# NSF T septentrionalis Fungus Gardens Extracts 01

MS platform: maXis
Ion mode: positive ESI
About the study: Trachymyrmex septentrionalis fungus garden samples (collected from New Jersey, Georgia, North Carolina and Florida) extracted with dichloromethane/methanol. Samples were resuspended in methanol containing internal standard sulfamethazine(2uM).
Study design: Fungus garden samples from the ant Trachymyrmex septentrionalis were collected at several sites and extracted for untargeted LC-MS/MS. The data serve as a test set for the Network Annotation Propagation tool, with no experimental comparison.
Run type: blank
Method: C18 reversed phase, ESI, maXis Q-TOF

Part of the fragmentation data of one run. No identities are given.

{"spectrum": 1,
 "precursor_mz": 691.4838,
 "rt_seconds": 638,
 "peakList": [[327.077, 0.24], [439.198, 0.15], [453.217, 0.41], [538.486, 0.15], [551.496, 0.23], [552.508, 0.17], [565.341, 0.77], [566.344, 0.29], [579.363, 0.21], [691.483, 1.00]]}

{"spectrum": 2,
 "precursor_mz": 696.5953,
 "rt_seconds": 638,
 "peakList": [[203.143, 0.12], [283.244, 0.09], [313.277, 0.11], [412.415, 0.11], [421.347, 1.00], [422.348, 0.34], [423.352, 0.11], [439.356, 0.24], [523.473, 0.24], [552.509, 0.11]]}

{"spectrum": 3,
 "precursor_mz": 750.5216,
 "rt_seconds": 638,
 "peakList": [[253.193, 0.13], [406.296, 0.17], [453.213, 0.23], [565.332, 0.43], [566.340, 0.14], [579.358, 0.18], [580.359, 0.12], [691.484, 1.00], [692.489, 0.49], [748.669, 0.13]]}

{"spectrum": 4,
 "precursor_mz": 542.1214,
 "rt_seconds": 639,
 "peakList": [[282.053, 0.11], [283.046, 0.15], [285.049, 0.11], [299.063, 0.23], [300.063, 0.29], [301.059, 0.45], [302.058, 0.23], [347.969, 0.11], [417.037, 0.11], [542.123, 1.00]]}

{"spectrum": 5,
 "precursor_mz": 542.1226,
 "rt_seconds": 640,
 "peakList": [[225.046, 0.15], [282.052, 0.15], [299.063, 0.21], [300.064, 0.26], [301.064, 0.33], [302.057, 0.28], [346.974, 0.13], [347.972, 0.16], [417.040, 0.13], [542.122, 1.00]]}

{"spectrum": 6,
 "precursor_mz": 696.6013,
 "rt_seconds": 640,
 "peakList": [[261.221, 0.10], [404.334, 0.10], [421.345, 1.00], [422.349, 0.40], [439.357, 0.21], [523.475, 0.10], [525.475, 0.09], [552.499, 0.10], [575.509, 0.19], [693.486, 0.08]]}

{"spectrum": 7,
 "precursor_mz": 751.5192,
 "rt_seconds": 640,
 "peakList": [[327.075, 0.13], [406.289, 0.12], [423.363, 0.15], [453.209, 0.13], [565.342, 0.74], [566.343, 0.18], [575.512, 0.19], [691.486, 1.00], [692.493, 0.35], [693.484, 0.17]]}

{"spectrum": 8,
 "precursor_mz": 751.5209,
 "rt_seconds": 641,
 "peakList": [[248.163, 0.17], [406.295, 0.17], [453.213, 0.19], [454.217, 0.17], [565.345, 0.87], [579.361, 0.20], [580.363, 0.27], [691.483, 1.00], [692.485, 0.49], [713.461, 0.17]]}

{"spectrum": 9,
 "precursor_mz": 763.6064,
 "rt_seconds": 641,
 "peakList": [[363.198, 0.20], [430.259, 0.11], [510.227, 0.12], [576.501, 0.14], [577.513, 0.26], [579.355, 0.12], [703.485, 0.19], [705.478, 0.12], [761.603, 0.19], [763.599, 1.00]]}

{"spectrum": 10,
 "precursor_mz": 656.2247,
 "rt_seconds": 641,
 "peakList": [[223.063, 0.05], [225.063, 0.07], [237.083, 1.00], [238.082, 0.36], [240.100, 0.06], [312.125, 0.06], [313.117, 0.04], [350.395, 0.04], [360.047, 0.04], [653.592, 0.05]]}

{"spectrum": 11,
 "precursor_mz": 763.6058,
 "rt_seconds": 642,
 "peakList": [[192.014, 0.12], [313.278, 0.09], [575.498, 0.16], [577.537, 0.12], [591.531, 0.11], [650.463, 0.10], [729.604, 0.10], [760.581, 0.10], [761.603, 0.10], [763.609, 1.00]]}

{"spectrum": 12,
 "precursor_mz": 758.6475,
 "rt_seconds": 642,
 "peakList": [[184.068, 0.44], [191.183, 0.19], [242.284, 0.21], [283.263, 1.00], [284.267, 0.36], [308.290, 0.28], [309.276, 0.39], [310.283, 0.41], [575.494, 0.23], [597.492, 0.33]]}

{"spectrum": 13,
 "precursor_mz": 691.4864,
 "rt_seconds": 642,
 "peakList": [[327.075, 0.41], [421.343, 0.24], [424.141, 0.25], [439.205, 0.29], [453.221, 0.74], [551.505, 0.28], [565.344, 1.00], [566.345, 0.38], [579.357, 0.31], [691.483, 0.94]]}

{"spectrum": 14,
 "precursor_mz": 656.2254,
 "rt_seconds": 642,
 "peakList": [[223.068, 0.04], [224.065, 0.05], [237.079, 1.00], [238.081, 0.34], [239.074, 0.11], [291.260, 0.05], [355.285, 0.04], [377.202, 0.04], [403.356, 0.06], [429.081, 0.05]]}

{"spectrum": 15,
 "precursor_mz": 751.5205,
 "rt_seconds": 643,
 "peakList": [[406.293, 0.29], [454.225, 0.29], [565.346, 0.38], [565.427, 0.12], [566.352, 0.29], [575.498, 0.12], [579.370, 0.25], [691.480, 0.91], [692.492, 1.00], [693.493, 0.28]]}

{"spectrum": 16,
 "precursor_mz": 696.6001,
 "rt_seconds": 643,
 "peakList": [[394.402, 0.19], [403.327, 0.19], [421.344, 1.00], [422.346, 0.75], [424.136, 0.28], [426.133, 0.17], [439.356, 0.28], [523.472, 0.34], [524.475, 0.23], [575.511, 0.27]]}

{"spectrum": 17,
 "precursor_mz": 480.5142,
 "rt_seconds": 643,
 "peakList": [[187.010, 0.17], [211.142, 0.11], [225.036, 0.15], [227.134, 0.11], [255.094, 0.13], [299.063, 0.12], [415.451, 0.15], [440.249, 0.10], [478.250, 0.13], [480.512, 1.00]]}

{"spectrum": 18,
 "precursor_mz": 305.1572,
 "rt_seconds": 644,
 "peakList": [[205.860, 0.09], [230.857, 0.07], [233.901, 0.07], [259.244, 0.07], [287.148, 0.05], [303.137, 0.11], [303.257, 0.08], [305.161, 1.00]]}

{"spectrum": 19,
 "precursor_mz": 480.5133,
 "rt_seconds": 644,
 "peakList": [[227.023, 0.06], [273.004, 0.08], [299.062, 0.05], [301.985, 0.06], [322.817, 0.06], [357.127, 0.07], [391.173, 0.06], [454.828, 0.05], [463.305, 0.07], [480.510, 1.00]]}

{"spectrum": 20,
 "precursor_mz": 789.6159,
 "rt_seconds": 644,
 "peakList": [[184.071, 0.14], [233.078, 0.07], [237.097, 0.07], [309.283, 0.12], [310.276, 0.14], [603.537, 0.11], [657.442, 0.10], [671.590, 0.07], [787.618, 0.11], [789.617, 1.00]]}

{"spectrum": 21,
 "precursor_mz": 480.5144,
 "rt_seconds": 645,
 "peakList": [[187.150, 0.08], [189.091, 0.13], [215.174, 0.11], [256.259, 0.29], [302.244, 0.09], [313.228, 0.12], [333.194, 0.12], [459.969, 0.09], [478.441, 0.05], [480.511, 1.00]]}

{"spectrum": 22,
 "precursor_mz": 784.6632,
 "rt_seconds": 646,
 "peakList": [[184.075, 0.08], [227.102, 0.08], [253.257, 0.05], [263.166, 0.06], [309.278, 1.00], [310.285, 0.14], [599.504, 0.05], [619.287, 0.05], [718.601, 0.07], [781.747, 0.05]]}

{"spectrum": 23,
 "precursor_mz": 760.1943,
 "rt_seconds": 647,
 "peakList": [[223.068, 0.21], [225.048, 0.17], [285.010, 0.21], [297.085, 0.14], [299.060, 0.51], [300.062, 0.20], [355.068, 1.00], [356.074, 0.29], [357.067, 0.20], [429.091, 0.15]]}

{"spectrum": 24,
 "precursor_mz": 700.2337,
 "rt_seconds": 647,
 "peakList": [[223.064, 0.26], [225.044, 0.18], [281.049, 0.18], [285.008, 0.29], [299.059, 0.65], [300.062, 0.24], [355.070, 1.00], [356.073, 0.32], [357.069, 0.21], [359.027, 0.59]]}

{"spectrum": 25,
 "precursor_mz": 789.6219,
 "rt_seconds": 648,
 "peakList": [[281.094, 0.03], [309.282, 0.14], [310.284, 0.09], [355.072, 0.03], [356.062, 0.03], [360.023, 0.03], [751.484, 0.03], [787.044, 0.03], [787.628, 0.04], [789.623, 1.00]]}

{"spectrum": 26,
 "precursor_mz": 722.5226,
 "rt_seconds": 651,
 "peakList": [[195.002, 0.30], [453.221, 0.20], [537.481, 0.25], [579.357, 0.33], [580.355, 0.16], [704.495, 0.16], [705.504, 1.00], [706.514, 0.30], [719.580, 0.31], [720.574, 0.32]]}

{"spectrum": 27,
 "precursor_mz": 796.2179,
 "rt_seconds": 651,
 "peakList": [[237.078, 0.83], [301.055, 0.47], [355.070, 0.69], [356.077, 0.61], [357.069, 1.00], [358.067, 0.54], [372.103, 0.74], [373.094, 0.48], [431.087, 0.41], [796.207, 0.43]]}

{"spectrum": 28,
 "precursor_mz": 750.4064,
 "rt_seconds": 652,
 "peakList": [[565.348, 0.08], [579.357, 0.06], [691.482, 0.10], [692.493, 0.11], [709.379, 1.00], [710.383, 0.46], [711.379, 0.52], [712.383, 0.12], [713.384, 0.05]]}

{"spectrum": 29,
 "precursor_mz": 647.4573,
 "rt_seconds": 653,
 "peakList": [[189.166, 0.07], [286.253, 0.05], [347.176, 0.17], [363.250, 0.05], [364.351, 0.07], [428.345, 0.07], [441.293, 0.20], [442.301, 0.05], [505.335, 0.07], [647.464, 1.00]]}

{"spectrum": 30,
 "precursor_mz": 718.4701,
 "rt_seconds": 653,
 "peakList": [[195.004, 1.00], [307.263, 0.15], [327.074, 0.13], [493.252, 0.14], [523.474, 0.40], [579.374, 0.31], [703.486, 0.17], [705.516, 0.39], [714.465, 0.25], [715.461, 0.42]]}

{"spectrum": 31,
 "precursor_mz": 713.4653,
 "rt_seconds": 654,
 "peakList": [[195.005, 0.11], [309.273, 0.09], [355.072, 0.06], [455.216, 0.05], [523.471, 0.42], [524.470, 0.15], [525.479, 0.05], [545.465, 0.05], [567.333, 0.05], [713.469, 1.00]]}

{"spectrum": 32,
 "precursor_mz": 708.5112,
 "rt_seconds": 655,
 "peakList": [[453.216, 0.26], [523.472, 0.26], [551.499, 0.34], [565.347, 0.56], [579.357, 0.49], [580.366, 0.19], [691.488, 1.00], [692.484, 0.32], [693.491, 0.11], [705.505, 0.12]]}

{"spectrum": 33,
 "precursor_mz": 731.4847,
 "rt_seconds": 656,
 "peakList": [[195.003, 0.43], [213.164, 0.21], [438.154, 0.21], [537.484, 0.52], [538.483, 0.35], [727.478, 0.32], [727.542, 0.20], [728.487, 1.00], [729.480, 0.38], [729.575, 0.27]]}

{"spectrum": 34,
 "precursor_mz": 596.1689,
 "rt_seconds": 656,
 "peakList": [[207.174, 0.25], [225.044, 0.30], [268.976, 0.39], [281.048, 0.28], [285.012, 1.00], [299.058, 0.46], [355.073, 0.81], [356.065, 0.25], [400.987, 0.43], [415.034, 0.30]]}

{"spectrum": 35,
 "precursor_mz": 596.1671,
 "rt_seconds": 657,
 "peakList": [[225.041, 0.44], [239.093, 0.26], [268.988, 0.22], [299.064, 0.69], [303.020, 0.27], [310.307, 0.37], [355.071, 1.00], [356.068, 0.45], [357.070, 0.19], [401.000, 0.31]]}

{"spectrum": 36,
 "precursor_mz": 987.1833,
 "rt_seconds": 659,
 "peakList": [[355.065, 0.18], [356.078, 0.10], [429.084, 0.12], [449.243, 0.11], [470.117, 0.14], [929.223, 1.00], [930.217, 0.84], [931.227, 0.37], [932.230, 0.39], [933.216, 0.18]]}

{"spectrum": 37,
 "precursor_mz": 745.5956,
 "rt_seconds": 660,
 "peakList": [[199.136, 0.09], [293.242, 0.09], [310.286, 0.14], [392.330, 0.08], [397.387, 0.12], [459.826, 0.10], [463.352, 0.09], [565.369, 0.09], [709.370, 0.23], [745.602, 1.00]]}

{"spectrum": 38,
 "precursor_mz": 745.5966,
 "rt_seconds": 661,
 "peakList": [[206.196, 0.08], [239.235, 0.06], [305.092, 0.07], [309.224, 0.07], [309.269, 0.06], [323.192, 0.08], [582.463, 0.07], [709.378, 0.11], [743.605, 0.09], [745.591, 1.00]]}

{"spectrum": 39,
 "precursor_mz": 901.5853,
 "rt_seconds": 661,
 "peakList": [[248.856, 0.17], [307.275, 0.19], [337.269, 0.22], [527.206, 0.17], [591.252, 1.00], [592.263, 0.37], [623.279, 0.72], [869.557, 0.18], [899.630, 0.23], [901.576, 0.43]]}

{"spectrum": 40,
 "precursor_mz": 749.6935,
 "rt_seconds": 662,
 "peakList": [[217.192, 0.12], [691.478, 0.22], [709.375, 1.00], [710.377, 0.54], [711.376, 0.33], [712.373, 0.17], [745.615, 0.13], [746.601, 0.35], [747.629, 0.31], [749.688, 0.11]]}

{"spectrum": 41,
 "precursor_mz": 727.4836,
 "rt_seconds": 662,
 "peakList": [[318.299, 0.03], [537.485, 0.16], [573.492, 0.04], [575.509, 0.03], [580.362, 0.08], [581.359, 0.05], [706.510, 0.04], [707.493, 0.04], [725.467, 0.10], [727.481, 1.00]]}

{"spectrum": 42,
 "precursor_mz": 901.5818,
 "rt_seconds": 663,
 "peakList": [[559.240, 0.15], [564.286, 0.13], [591.264, 1.00], [592.275, 0.29], [623.288, 0.29], [624.292, 0.36], [727.472, 0.12], [845.662, 0.12], [869.557, 0.23], [901.592, 0.31]]}

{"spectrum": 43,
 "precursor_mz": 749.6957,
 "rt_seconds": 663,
 "peakList": [[407.368, 0.17], [491.374, 0.16], [565.359, 0.18], [589.523, 0.20], [691.482, 0.21], [709.379, 1.00], [710.381, 0.65], [711.383, 0.32], [746.590, 0.39], [747.642, 0.26]]}

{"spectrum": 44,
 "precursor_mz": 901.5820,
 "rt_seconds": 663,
 "peakList": [[257.229, 0.18], [563.274, 0.14], [591.256, 1.00], [592.264, 0.33], [622.266, 0.15], [623.287, 0.50], [624.300, 0.36], [625.305, 0.23], [727.488, 0.12], [898.739, 0.16]]}

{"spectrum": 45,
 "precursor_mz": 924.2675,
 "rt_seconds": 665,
 "peakList": [[299.064, 0.30], [355.070, 1.00], [356.070, 0.41], [357.064, 0.15], [359.030, 0.42], [371.100, 0.46], [429.087, 0.42], [430.087, 0.14], [431.090, 0.16], [922.008, 0.75]]}

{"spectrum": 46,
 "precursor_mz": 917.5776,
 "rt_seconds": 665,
 "peakList": [[231.207, 0.10], [355.058, 0.11], [452.185, 0.17], [553.258, 0.13], [580.253, 0.21], [581.270, 0.16], [621.275, 0.11], [639.284, 1.00], [790.015, 0.14], [917.573, 0.94]]}

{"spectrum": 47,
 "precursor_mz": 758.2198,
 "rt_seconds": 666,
 "peakList": [[225.043, 0.40], [281.054, 0.34], [282.052, 0.22], [299.061, 1.00], [300.064, 0.35], [301.062, 0.31], [355.069, 0.32], [359.028, 0.49], [360.029, 0.39], [415.037, 0.39]]}

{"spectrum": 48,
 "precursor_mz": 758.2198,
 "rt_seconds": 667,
 "peakList": [[239.093, 0.25], [281.051, 0.35], [299.061, 1.00], [300.061, 0.28], [301.058, 0.21], [341.017, 0.22], [355.068, 0.49], [359.029, 0.50], [360.028, 0.25], [415.033, 0.46]]}

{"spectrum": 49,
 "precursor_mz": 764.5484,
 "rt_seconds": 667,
 "peakList": [[301.063, 0.45], [357.065, 0.45], [360.022, 0.41], [362.028, 0.42], [417.037, 0.41], [418.028, 0.41], [579.366, 0.67], [580.367, 0.58], [705.496, 1.00], [706.513, 0.75]]}

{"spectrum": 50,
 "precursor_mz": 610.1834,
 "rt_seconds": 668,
 "peakList": [[239.094, 0.30], [266.998, 0.17], [281.049, 0.14], [285.010, 0.35], [299.062, 0.46], [355.069, 1.00], [356.070, 0.29], [357.067, 0.17], [400.985, 0.14], [418.998, 0.17]]}

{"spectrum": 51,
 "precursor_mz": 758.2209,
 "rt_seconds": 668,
 "peakList": [[225.044, 0.30], [239.095, 0.38], [281.052, 0.28], [299.061, 1.00], [300.061, 0.26], [341.016, 0.27], [355.069, 0.43], [359.028, 0.77], [415.037, 0.47], [416.034, 0.23]]}

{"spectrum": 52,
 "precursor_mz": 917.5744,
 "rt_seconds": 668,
 "peakList": [[272.242, 0.11], [522.249, 0.14], [552.274, 0.16], [579.255, 0.52], [580.270, 0.26], [639.285, 0.89], [640.281, 0.39], [799.553, 0.20], [858.573, 0.15], [917.575, 1.00]]}

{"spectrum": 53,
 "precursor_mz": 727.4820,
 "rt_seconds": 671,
 "peakList": [[454.237, 0.02], [537.482, 0.03], [551.506, 0.02], [580.362, 0.02], [581.369, 0.02], [706.496, 0.04], [707.507, 0.04], [708.511, 0.03], [725.469, 0.03], [727.481, 1.00]]}

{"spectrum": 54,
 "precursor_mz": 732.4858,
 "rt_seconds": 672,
 "peakList": [[184.078, 0.10], [195.002, 0.34], [197.012, 0.09], [265.143, 0.09], [419.221, 0.09], [467.388, 0.08], [537.491, 0.18], [728.486, 0.59], [729.483, 1.00], [730.488, 0.11]]}

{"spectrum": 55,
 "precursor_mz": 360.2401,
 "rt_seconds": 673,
 "peakList": [[329.197, 1.00], [331.215, 0.58]]}

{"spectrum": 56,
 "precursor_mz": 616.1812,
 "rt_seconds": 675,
 "peakList": [[283.047, 0.36], [285.010, 0.38], [287.007, 0.53], [288.010, 0.39], [300.063, 0.39], [301.063, 0.50], [355.071, 0.37], [357.067, 1.00], [358.069, 0.90], [359.068, 0.43]]}

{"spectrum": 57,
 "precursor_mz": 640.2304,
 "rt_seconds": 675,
 "peakList": [[207.071, 0.13], [223.057, 0.17], [237.079, 1.00], [238.082, 0.16], [239.081, 0.18], [245.129, 0.13], [282.050, 0.11], [335.212, 0.12], [572.503, 0.14], [637.420, 0.12]]}

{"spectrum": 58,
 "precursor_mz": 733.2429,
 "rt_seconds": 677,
 "peakList": [[195.007, 0.06], [237.079, 1.00], [238.080, 0.29], [239.077, 0.15], [240.076, 0.07], [311.099, 0.09], [729.486, 0.08], [730.489, 0.07]]}

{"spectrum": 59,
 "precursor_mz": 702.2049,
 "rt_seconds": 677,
 "peakList": [[223.053, 0.08], [327.077, 0.20], [355.067, 0.14], [453.218, 0.90], [454.220, 0.19], [566.357, 0.07], [579.360, 1.00], [580.357, 0.30], [593.378, 0.18], [699.569, 0.08]]}

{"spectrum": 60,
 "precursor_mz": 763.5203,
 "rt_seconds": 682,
 "peakList": [[415.934, 0.08], [453.216, 0.22], [554.385, 0.07], [579.361, 0.80], [580.365, 0.16], [705.499, 1.00], [706.509, 0.58], [707.518, 0.16], [722.463, 0.07], [727.477, 0.10]]}

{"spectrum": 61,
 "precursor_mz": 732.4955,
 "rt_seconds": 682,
 "peakList": [[195.004, 0.29], [237.079, 0.14], [311.292, 0.07], [335.213, 0.10], [467.252, 0.07], [537.489, 0.12], [720.587, 0.07], [728.488, 1.00], [729.494, 0.77], [730.488, 0.28]]}

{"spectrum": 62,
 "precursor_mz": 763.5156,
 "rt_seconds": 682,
 "peakList": [[328.087, 0.07], [384.161, 0.07], [453.224, 0.18], [519.376, 0.08], [554.372, 0.07], [579.362, 0.39], [580.363, 0.21], [581.339, 0.07], [705.496, 1.00], [706.502, 0.29]]}

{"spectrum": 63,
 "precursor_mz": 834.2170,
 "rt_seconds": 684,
 "peakList": [[223.063, 0.25], [239.095, 0.25], [281.052, 0.24], [285.010, 0.21], [299.061, 0.57], [355.067, 1.00], [356.066, 0.37], [359.034, 0.19], [371.102, 0.18], [429.087, 0.35]]}

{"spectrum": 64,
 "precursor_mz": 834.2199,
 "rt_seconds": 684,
 "peakList": [[223.065, 0.23], [285.011, 0.15], [299.063, 0.29], [341.020, 0.16], [355.070, 1.00], [356.069, 0.45], [357.068, 0.15], [359.025, 0.25], [371.107, 0.15], [429.092, 0.13]]}

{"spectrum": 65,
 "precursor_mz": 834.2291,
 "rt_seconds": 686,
 "peakList": [[221.085, 0.14], [225.044, 0.20], [239.094, 0.24], [285.009, 0.27], [299.062, 0.60], [301.059, 0.15], [355.070, 1.00], [356.070, 0.37], [357.069, 0.25], [359.029, 0.15]]}

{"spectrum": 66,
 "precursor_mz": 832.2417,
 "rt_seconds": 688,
 "peakList": [[225.043, 0.27], [239.097, 0.26], [281.054, 0.17], [299.062, 0.41], [355.071, 1.00], [356.069, 0.27], [357.070, 0.18], [359.028, 0.31], [415.040, 0.26], [429.090, 0.19]]}

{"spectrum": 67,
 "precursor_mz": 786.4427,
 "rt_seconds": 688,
 "peakList": [[366.257, 0.14], [391.247, 0.12], [453.242, 0.16], [476.311, 0.14], [579.364, 0.12], [705.503, 0.12], [727.487, 1.00], [728.493, 0.61], [729.487, 0.15], [784.213, 0.14]]}

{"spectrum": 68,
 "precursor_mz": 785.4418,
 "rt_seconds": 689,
 "peakList": [[184.078, 0.20], [195.001, 0.20], [345.203, 0.11], [406.325, 0.09], [537.500, 0.12], [642.656, 0.10], [706.516, 0.12], [727.487, 1.00], [728.486, 0.51], [729.477, 0.19]]}

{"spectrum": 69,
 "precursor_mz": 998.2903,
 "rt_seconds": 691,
 "peakList": [[223.065, 0.18], [281.050, 0.13], [299.061, 0.27], [355.070, 1.00], [356.070, 0.42], [359.034, 0.30], [360.028, 0.20], [371.102, 0.32], [429.087, 0.36], [431.089, 0.17]]}

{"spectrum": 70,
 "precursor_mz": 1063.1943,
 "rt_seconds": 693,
 "peakList": [[541.136, 0.07], [1003.237, 0.91], [1004.245, 0.76], [1005.245, 1.00], [1006.243, 0.36], [1007.250, 0.20], [1008.235, 0.05], [1008.256, 0.07], [1009.239, 0.05], [1061.567, 0.06]]}

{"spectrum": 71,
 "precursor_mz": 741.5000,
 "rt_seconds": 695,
 "peakList": [[299.264, 0.21], [425.208, 0.19], [596.354, 0.19], [615.589, 0.19], [631.578, 0.20], [720.522, 0.19], [737.620, 0.21], [739.448, 0.33], [739.498, 0.23], [741.493, 1.00]]}

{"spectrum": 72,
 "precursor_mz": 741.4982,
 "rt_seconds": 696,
 "peakList": [[195.011, 0.07], [419.215, 0.07], [421.505, 0.11], [577.509, 0.08], [669.962, 0.09], [720.529, 0.12], [721.516, 0.08], [739.468, 0.10], [739.612, 0.11], [741.498, 1.00]]}

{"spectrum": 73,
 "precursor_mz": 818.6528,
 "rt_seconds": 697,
 "peakList": [[175.142, 0.13], [301.055, 0.10], [403.238, 0.15], [420.263, 0.11], [550.415, 0.10], [551.407, 0.11], [662.539, 0.18], [706.523, 0.36], [707.515, 0.10], [818.648, 1.00]]}

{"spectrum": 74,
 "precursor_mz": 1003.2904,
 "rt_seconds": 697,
 "peakList": [[299.064, 0.51], [355.069, 0.98], [356.071, 1.00], [357.070, 0.78], [359.025, 0.39], [360.031, 0.46], [371.102, 0.42], [373.099, 0.41], [429.091, 0.61], [430.092, 0.44]]}

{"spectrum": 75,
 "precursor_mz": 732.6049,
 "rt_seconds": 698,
 "peakList": [[184.080, 0.10], [195.007, 0.36], [335.222, 0.24], [433.388, 0.11], [453.220, 0.11], [719.516, 0.28], [728.487, 0.47], [729.488, 1.00], [730.500, 0.18], [732.600, 0.25]]}

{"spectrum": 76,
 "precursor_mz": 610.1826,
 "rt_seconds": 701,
 "peakList": [[221.082, 0.24], [221.099, 0.21], [239.092, 0.36], [281.052, 0.31], [285.014, 0.47], [299.062, 0.41], [345.972, 0.28], [355.072, 1.00], [356.077, 0.34], [373.083, 0.24]]}

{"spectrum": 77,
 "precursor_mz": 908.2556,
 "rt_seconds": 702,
 "peakList": [[221.084, 0.37], [239.094, 0.44], [281.048, 0.39], [299.068, 0.63], [355.070, 1.00], [356.075, 0.46], [359.029, 0.84], [361.031, 0.39], [429.089, 0.43], [430.087, 0.59]]}

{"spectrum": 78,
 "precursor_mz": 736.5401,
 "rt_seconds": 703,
 "peakList": [[453.217, 0.20], [467.249, 0.11], [579.354, 0.50], [593.374, 0.36], [594.382, 0.10], [595.386, 0.12], [717.495, 0.16], [719.511, 1.00], [720.521, 0.75], [733.454, 0.14]]}

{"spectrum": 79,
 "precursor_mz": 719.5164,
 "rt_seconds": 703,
 "peakList": [[195.001, 0.39], [327.075, 0.15], [453.216, 0.30], [467.234, 0.08], [523.466, 0.11], [579.356, 0.64], [580.359, 0.21], [593.367, 0.12], [705.494, 1.00], [706.496, 0.21]]}

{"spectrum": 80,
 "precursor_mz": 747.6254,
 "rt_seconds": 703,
 "peakList": [[187.008, 0.11], [315.300, 0.12], [437.200, 0.14], [463.354, 0.23], [690.663, 0.12], [743.687, 0.24], [744.512, 0.13], [745.495, 0.15], [745.632, 0.12], [747.617, 1.00]]}

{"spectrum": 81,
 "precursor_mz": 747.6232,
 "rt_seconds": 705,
 "peakList": [[195.068, 0.24], [321.231, 0.13], [395.380, 0.12], [709.384, 0.12], [711.524, 0.11], [744.500, 0.16], [745.488, 0.19], [745.525, 0.17], [745.615, 0.28], [747.625, 1.00]]}

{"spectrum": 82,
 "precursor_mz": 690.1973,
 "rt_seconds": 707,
 "peakList": [[227.040, 0.33], [239.095, 0.31], [343.016, 0.28], [355.069, 0.29], [357.070, 0.45], [359.029, 0.46], [360.030, 0.54], [361.025, 1.00], [362.025, 0.48], [431.084, 0.25]]}

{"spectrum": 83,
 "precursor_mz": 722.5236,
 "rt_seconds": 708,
 "peakList": [[327.076, 0.31], [453.215, 0.30], [454.230, 0.27], [579.362, 1.00], [580.363, 0.27], [581.369, 0.13], [593.365, 0.19], [705.498, 0.58], [706.506, 0.23], [720.543, 0.17]]}

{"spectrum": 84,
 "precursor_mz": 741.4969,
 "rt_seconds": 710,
 "peakList": [[198.974, 0.04], [204.184, 0.02], [244.209, 0.02], [433.232, 0.02], [581.371, 0.02], [599.499, 0.02], [720.525, 0.03], [721.522, 0.03], [739.448, 0.05], [741.496, 1.00]]}

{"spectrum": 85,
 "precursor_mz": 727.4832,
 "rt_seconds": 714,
 "peakList": [[195.001, 0.15], [317.212, 0.12], [377.257, 0.09], [454.240, 0.08], [537.479, 0.21], [551.510, 0.13], [595.405, 0.08], [725.588, 0.11], [725.639, 0.08], [727.481, 1.00]]}

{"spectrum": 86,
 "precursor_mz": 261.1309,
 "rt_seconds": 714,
 "peakList": [[173.114, 0.10], [174.109, 0.11], [188.114, 0.10], [191.095, 0.05], [206.117, 0.11], [215.116, 0.09], [259.116, 0.10], [261.128, 1.00]]}

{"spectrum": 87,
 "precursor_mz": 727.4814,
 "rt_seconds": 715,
 "peakList": [[242.117, 0.05], [317.210, 0.10], [398.000, 0.05], [474.775, 0.06], [523.488, 0.06], [551.507, 0.06], [552.517, 0.07], [671.459, 0.05], [725.563, 0.13], [727.480, 1.00]]}

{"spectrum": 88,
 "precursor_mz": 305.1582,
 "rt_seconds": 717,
 "peakList": [[215.889, 0.14], [221.120, 0.12], [233.903, 0.06], [289.129, 0.08], [290.140, 0.08], [303.316, 0.14], [305.157, 1.00]]}

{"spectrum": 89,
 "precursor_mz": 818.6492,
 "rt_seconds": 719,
 "peakList": [[338.113, 0.06], [418.260, 0.08], [595.392, 0.05], [604.534, 0.06], [605.107, 0.05], [706.535, 0.18], [707.528, 0.14], [786.538, 0.05], [816.032, 0.06], [818.647, 1.00]]}

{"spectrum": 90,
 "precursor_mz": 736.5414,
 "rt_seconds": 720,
 "peakList": [[198.979, 0.09], [453.218, 0.14], [467.239, 0.05], [579.363, 0.27], [580.367, 0.06], [593.377, 0.33], [594.375, 0.12], [719.513, 1.00], [720.523, 0.37], [721.522, 0.10]]}

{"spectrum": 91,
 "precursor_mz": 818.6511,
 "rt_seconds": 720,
 "peakList": [[436.274, 0.09], [591.288, 0.10], [637.526, 0.09], [704.639, 0.13], [706.521, 0.25], [735.478, 0.10], [753.457, 0.10], [815.602, 0.14], [815.706, 0.10], [818.654, 1.00]]}

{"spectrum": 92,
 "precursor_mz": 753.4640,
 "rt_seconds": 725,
 "peakList": [[198.976, 0.28], [497.224, 0.07], [563.507, 0.09], [575.501, 0.08], [611.500, 0.08], [709.471, 0.07], [750.504, 0.13], [751.435, 0.07], [751.503, 0.08], [753.463, 1.00]]}

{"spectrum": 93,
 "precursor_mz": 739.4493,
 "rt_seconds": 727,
 "peakList": [[195.002, 0.05], [198.974, 0.41], [423.183, 0.06], [475.243, 0.10], [497.218, 0.07], [549.491, 0.03], [719.524, 0.03], [720.522, 0.04], [737.491, 0.04], [739.449, 1.00]]}

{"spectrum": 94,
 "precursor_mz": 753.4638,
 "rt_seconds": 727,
 "peakList": [[195.006, 0.05], [198.974, 0.33], [216.983, 0.08], [437.198, 0.06], [497.225, 0.07], [576.505, 0.04], [577.517, 0.05], [611.508, 0.05], [751.455, 0.05], [753.461, 1.00]]}

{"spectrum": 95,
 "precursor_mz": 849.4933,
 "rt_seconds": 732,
 "peakList": [[190.995, 0.11], [299.257, 1.00], [300.900, 0.13], [470.927, 0.11], [523.473, 0.34], [572.331, 0.14], [574.212, 0.12], [620.681, 0.14], [807.994, 0.38], [809.015, 0.11]]}

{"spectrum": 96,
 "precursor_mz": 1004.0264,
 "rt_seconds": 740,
 "peakList": [[316.876, 0.15], [328.918, 0.12], [362.904, 0.15], [583.856, 0.12], [617.156, 0.14], [770.997, 0.21], [836.149, 0.18], [943.993, 1.00], [944.553, 0.15], [945.005, 0.28]]}

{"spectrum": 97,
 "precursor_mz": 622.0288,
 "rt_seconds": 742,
 "peakList": [[222.948, 0.10], [405.367, 0.11], [429.791, 0.14], [444.688, 0.10], [455.979, 0.10], [482.916, 0.15], [537.155, 0.13], [540.003, 0.17], [545.708, 0.10], [622.032, 1.00]]}

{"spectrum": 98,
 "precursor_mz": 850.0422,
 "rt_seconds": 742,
 "peakList": [[307.936, 0.10], [335.171, 0.10], [624.234, 0.11], [636.011, 0.10], [692.541, 0.12], [745.758, 0.10], [803.240, 0.12], [807.994, 1.00], [808.994, 0.16], [841.960, 0.08]]}

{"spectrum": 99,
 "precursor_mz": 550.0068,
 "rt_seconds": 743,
 "peakList": [[195.038, 0.66], [385.707, 0.48], [393.759, 0.48], [404.875, 0.53], [418.854, 0.51], [455.236, 0.53], [460.310, 0.66], [467.157, 0.56], [470.979, 0.48], [545.980, 1.00]]}

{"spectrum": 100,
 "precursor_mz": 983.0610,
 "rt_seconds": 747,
 "peakList": [[413.853, 0.09], [527.286, 0.15], [553.278, 0.12], [630.304, 0.10], [679.198, 0.10], [694.149, 0.10], [710.290, 0.13], [740.028, 0.13], [922.010, 1.00], [923.023, 0.15]]}

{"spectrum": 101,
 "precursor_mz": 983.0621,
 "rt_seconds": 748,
 "peakList": [[212.959, 0.12], [419.992, 0.13], [687.865, 0.11], [705.209, 0.15], [758.002, 0.14], [778.955, 0.10], [802.996, 0.16], [922.012, 1.00], [923.003, 0.25], [924.043, 0.13]]}

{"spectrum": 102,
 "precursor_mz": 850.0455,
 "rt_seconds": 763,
 "peakList": [[244.924, 0.12], [536.900, 0.10], [563.963, 0.09], [617.440, 0.14], [664.759, 0.10], [675.971, 0.10], [695.674, 0.11], [807.996, 1.00], [808.698, 0.10], [809.011, 0.51]]}

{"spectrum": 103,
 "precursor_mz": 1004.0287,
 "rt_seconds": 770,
 "peakList": [[442.953, 0.11], [453.910, 0.11], [544.836, 0.12], [606.714, 0.09], [718.197, 0.12], [755.002, 0.09], [811.679, 0.12], [922.009, 0.14], [944.004, 1.00], [945.001, 0.10]]}

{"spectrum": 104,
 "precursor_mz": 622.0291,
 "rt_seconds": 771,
 "peakList": [[150.865, 0.15], [268.934, 0.11], [370.950, 0.13], [387.401, 0.11], [408.950, 0.15], [452.453, 0.21], [457.190, 0.12], [509.973, 0.11], [540.012, 0.18], [622.026, 1.00]]}

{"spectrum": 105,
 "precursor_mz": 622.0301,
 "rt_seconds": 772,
 "peakList": [[349.124, 0.11], [414.958, 0.10], [415.051, 0.10], [455.994, 0.09], [475.985, 0.10], [493.158, 0.10], [540.003, 0.27], [558.015, 0.15], [602.053, 0.10], [622.029, 1.00]]}

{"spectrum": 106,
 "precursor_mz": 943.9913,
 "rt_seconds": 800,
 "peakList": [[185.040, 0.07], [493.761, 0.06], [595.789, 0.04], [619.314, 0.10], [620.791, 0.04], [690.938, 0.05], [765.795, 0.04], [887.069, 0.04], [928.748, 0.08], [944.001, 1.00]]}

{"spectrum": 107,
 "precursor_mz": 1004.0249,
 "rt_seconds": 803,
 "peakList": [[463.841, 0.12], [546.711, 0.10], [581.739, 0.14], [692.752, 0.09], [750.951, 0.11], [766.782, 0.11], [772.730, 0.09], [777.768, 0.09], [943.994, 1.00], [944.991, 0.16]]}

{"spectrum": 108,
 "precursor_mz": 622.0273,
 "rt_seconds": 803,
 "peakList": [[196.951, 0.10], [290.932, 0.08], [361.949, 0.11], [388.898, 0.09], [403.386, 0.10], [417.373, 0.12], [474.807, 0.13], [475.989, 0.09], [540.015, 0.10], [622.030, 1.00]]}

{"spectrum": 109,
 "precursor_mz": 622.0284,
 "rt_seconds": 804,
 "peakList": [[334.946, 0.10], [353.965, 0.10], [360.911, 0.12], [366.979, 0.12], [385.982, 0.10], [403.169, 0.10], [415.972, 0.15], [456.986, 0.10], [540.000, 0.27], [622.032, 1.00]]}

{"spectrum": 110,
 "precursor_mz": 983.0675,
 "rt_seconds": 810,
 "peakList": [[155.929, 0.08], [223.095, 0.08], [433.078, 0.10], [444.745, 0.10], [730.802, 0.09], [804.996, 0.12], [826.746, 0.09], [922.013, 1.00], [922.136, 0.09], [923.013, 0.21]]}

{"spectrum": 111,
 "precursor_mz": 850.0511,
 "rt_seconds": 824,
 "peakList": [[329.240, 0.08], [506.895, 0.07], [511.946, 0.10], [641.937, 0.10], [642.809, 0.07], [708.239, 0.10], [722.066, 0.08], [807.999, 1.00], [808.386, 0.07], [809.015, 0.20]]}

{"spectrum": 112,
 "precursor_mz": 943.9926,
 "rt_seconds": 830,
 "peakList": [[367.440, 0.10], [608.122, 0.08], [625.795, 0.06], [629.634, 0.05], [646.442, 0.06], [652.906, 0.09], [723.894, 0.05], [806.607, 0.07], [849.789, 0.09], [943.994, 1.00]]}

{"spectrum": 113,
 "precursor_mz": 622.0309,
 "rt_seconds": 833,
 "peakList": [[329.925, 0.11], [364.901, 0.09], [364.958, 0.09], [393.948, 0.08], [433.916, 0.11], [454.917, 0.08], [475.997, 0.11], [527.044, 0.09], [540.005, 0.35], [622.029, 1.00]]}

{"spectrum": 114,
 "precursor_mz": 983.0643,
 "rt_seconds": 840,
 "peakList": [[459.935, 0.09], [535.980, 0.09], [647.811, 0.07], [699.875, 0.07], [765.097, 0.08], [765.758, 0.12], [772.608, 0.11], [820.740, 0.07], [922.003, 1.00], [923.004, 0.26]]}

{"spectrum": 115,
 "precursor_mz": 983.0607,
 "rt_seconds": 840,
 "peakList": [[309.177, 0.12], [571.993, 0.11], [581.846, 0.10], [726.785, 0.11], [765.977, 0.07], [779.801, 0.11], [848.097, 0.11], [922.010, 1.00], [923.026, 0.24], [924.029, 0.10]]}
